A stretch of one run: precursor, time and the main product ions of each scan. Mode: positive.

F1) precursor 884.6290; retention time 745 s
184.0737 100
86.0971 16
826.5720 12
125.0002 8
91.9330 4

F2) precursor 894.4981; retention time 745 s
184.0736 100
86.0971 17
125.0002 10
894.4992 9
185.0769 6

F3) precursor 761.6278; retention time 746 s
184.0736 100
86.0971 18
185.0773 12
125.0002 9
703.5754 6
186.0782 5

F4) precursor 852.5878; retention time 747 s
184.0736 100
86.0971 18
125.0002 10
852.5882 6

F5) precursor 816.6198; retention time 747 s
184.0736 100
86.0971 17
758.5700 13
125.0002 9

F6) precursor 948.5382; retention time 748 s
184.0737 100
86.0972 19
125.0002 12
948.5350 7

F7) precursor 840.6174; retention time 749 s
184.0735 100
86.0971 17
782.5699 15
125.0001 9
783.5740 4

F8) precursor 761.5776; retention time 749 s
184.0735 100
185.0771 28
86.0971 21
186.0780 15
125.0001 13
87.1004 5
761.5789 5
60.0816 5

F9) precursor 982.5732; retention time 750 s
184.0736 100
86.0971 20
924.5238 16
125.0002 13
185.0762 5

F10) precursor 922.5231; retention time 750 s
184.0736 100
86.0971 20
922.5268 13
125.0002 13

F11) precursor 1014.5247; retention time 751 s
184.0738 100
86.0972 21
1014.5261 16
125.0003 14
91.9308 6
185.0770 5

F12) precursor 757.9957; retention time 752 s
184.0736 100
86.0971 19
125.0002 10
60.0817 4

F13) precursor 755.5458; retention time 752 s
184.0736 100
86.0971 20
125.0002 10
737.5368 9
104.1076 4

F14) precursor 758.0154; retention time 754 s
184.0736 100
86.0971 16
125.0002 9

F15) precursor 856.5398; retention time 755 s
184.0736 100
86.0971 19
125.0002 11
784.5859 8

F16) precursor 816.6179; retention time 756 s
184.0736 100
758.5703 15
86.0971 14
125.0002 7
759.5710 5

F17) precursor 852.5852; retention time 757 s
184.0737 100
86.0971 18
125.0003 10
852.5871 5

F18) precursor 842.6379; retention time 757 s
184.0736 100
86.0971 15
784.5845 11
125.0002 8

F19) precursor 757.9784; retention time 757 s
184.0735 100
86.0971 21
125.0001 13

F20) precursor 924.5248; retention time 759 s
184.0735 100
86.0971 21
924.5252 13
125.0001 13
185.0771 6

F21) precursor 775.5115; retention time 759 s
184.0736 100
86.0971 18
125.0002 11
185.0773 7

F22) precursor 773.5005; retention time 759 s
184.0734 100
86.0971 21
198.0892 16
125.0001 10
81.0706 4
60.0816 4

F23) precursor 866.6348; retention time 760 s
184.0736 100
86.0971 15
808.5859 15
125.0001 8
809.5886 5

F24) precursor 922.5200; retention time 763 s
184.0736 100
86.0971 19
922.5270 13
125.0001 12

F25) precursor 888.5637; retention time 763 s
184.0737 100
830.5237 18
86.0971 17
125.0000 12
91.9294 5
831.5290 4

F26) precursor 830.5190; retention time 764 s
184.0736 100
86.0971 19
125.0001 12
830.5245 10

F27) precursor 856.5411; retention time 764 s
184.0736 100
86.0971 17
125.0002 10
185.0769 7

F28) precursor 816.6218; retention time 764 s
184.0736 100
758.5692 18
86.0971 15
125.0002 9
759.5731 5

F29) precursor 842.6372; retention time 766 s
184.0735 100
86.0971 15
784.5853 14
125.0001 9

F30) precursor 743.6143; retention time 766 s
184.0736 100
86.0971 17
125.0001 10
601.5195 7
602.5229 7

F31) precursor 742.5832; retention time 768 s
184.0735 100
86.0971 17
601.5193 11
125.0001 9
742.5748 7

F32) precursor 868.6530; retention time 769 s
184.0736 100
86.0971 16
810.6008 13
125.0002 9
185.0773 4

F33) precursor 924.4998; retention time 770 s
184.0736 100
86.0971 21
125.0002 13
544.3397 7

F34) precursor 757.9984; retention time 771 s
184.0735 100
86.0971 17
125.0001 9

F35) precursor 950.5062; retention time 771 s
184.0735 100
86.0971 20
125.0000 14
918.4861 5

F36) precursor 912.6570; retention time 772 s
184.0736 100
86.0971 17
854.6038 13
125.0002 11

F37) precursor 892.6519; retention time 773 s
184.0735 100
834.6011 18
86.0971 17
125.0001 10
835.6047 6

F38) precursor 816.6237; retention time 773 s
184.0736 100
86.0971 18
758.5706 13
125.0002 9
759.5754 4

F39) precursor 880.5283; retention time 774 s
184.0736 100
86.0971 18
125.0002 11
185.0769 6
822.6030 4

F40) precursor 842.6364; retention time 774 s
184.0735 100
86.0971 15
784.5852 13
125.0001 9
185.0770 4
785.5887 4

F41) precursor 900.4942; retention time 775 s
184.0736 100
86.0971 19
125.0002 10
520.3404 7
868.4797 5

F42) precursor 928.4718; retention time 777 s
184.0736 100
86.0971 19
125.0002 13
928.4731 10
185.0773 6

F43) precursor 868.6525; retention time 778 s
184.0736 100
86.0971 16
810.6013 12
125.0001 10

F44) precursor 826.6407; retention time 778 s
184.0736 100
86.0971 19
125.0001 11
768.5904 11

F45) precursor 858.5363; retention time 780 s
184.0737 100
86.0971 20
125.0002 12
185.0772 10
858.5404 5
60.0817 4

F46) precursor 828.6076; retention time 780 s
184.0736 100
86.0971 18
125.0001 11
828.6133 6
185.0775 5
60.0817 4

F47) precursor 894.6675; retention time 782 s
184.0737 100
86.0972 17
836.6163 14
125.0002 11
185.0773 5

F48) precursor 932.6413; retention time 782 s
184.0737 100
86.0972 19
125.0003 12
185.0769 6

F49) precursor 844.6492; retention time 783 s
184.0736 100
86.0971 16
786.6014 11
125.0001 8

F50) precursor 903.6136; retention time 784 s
184.0737 100
86.0971 23
125.0000 11
885.6009 11
104.1080 5
185.0783 5
91.9296 4

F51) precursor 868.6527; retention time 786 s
184.0736 100
86.0971 17
810.6010 17
125.0001 9
811.6045 5

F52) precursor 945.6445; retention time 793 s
184.0737 100
86.0972 19
125.0003 10
91.9310 4

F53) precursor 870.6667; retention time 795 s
184.0736 100
86.0971 17
812.6161 13
125.0001 8
185.0775 5

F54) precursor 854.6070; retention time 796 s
184.0736 100
86.0971 17
125.0002 11
185.0778 5
796.6188 5

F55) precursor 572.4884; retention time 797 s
383.3160 100
572.4823 90
334.2507 86
60.0453 55
95.0862 38
71.0864 36
85.1018 28
81.0707 27
57.0708 22
155.1436 18
384.3175 17
67.0553 14
91.9291 11
83.0861 8
316.2401 7
91.9349 7
355.9810 4

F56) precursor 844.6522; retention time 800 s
184.0736 100
86.0971 18
786.6019 13
125.0002 9

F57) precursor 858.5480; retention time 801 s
184.0736 100
86.0971 21
125.0002 10
858.5569 8

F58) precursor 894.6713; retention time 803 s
184.0738 100
86.0971 18
836.6176 14
125.0002 10
837.6248 5
185.0766 4

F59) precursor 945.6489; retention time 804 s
184.0736 100
86.0971 20
125.0002 12
262.2528 11
264.2696 8
236.2372 6
945.6492 6
91.9342 5
602.5935 5
603.5908 4

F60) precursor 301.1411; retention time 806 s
301.1439 100
106.0657 45
66.0906 8
95.0866 6
59.0803 5

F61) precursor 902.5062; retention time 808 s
184.0736 100
86.0971 24
125.0004 11
834.5923 7
146.9818 6
522.3583 5
185.0774 5

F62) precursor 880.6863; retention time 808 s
184.0737 100
86.0972 18
822.6359 11
125.0001 10

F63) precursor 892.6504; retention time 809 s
184.0736 100
86.0971 19
834.6018 15
125.0001 11
835.6085 5

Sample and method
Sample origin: Homo sapiens
Instrument: Q-Exactive
Preparation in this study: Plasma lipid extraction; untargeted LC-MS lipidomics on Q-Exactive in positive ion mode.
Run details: method: positive mode LC-MS, Q-Exactive; material: plasma; clinical group: early-stage lung cancer
Title: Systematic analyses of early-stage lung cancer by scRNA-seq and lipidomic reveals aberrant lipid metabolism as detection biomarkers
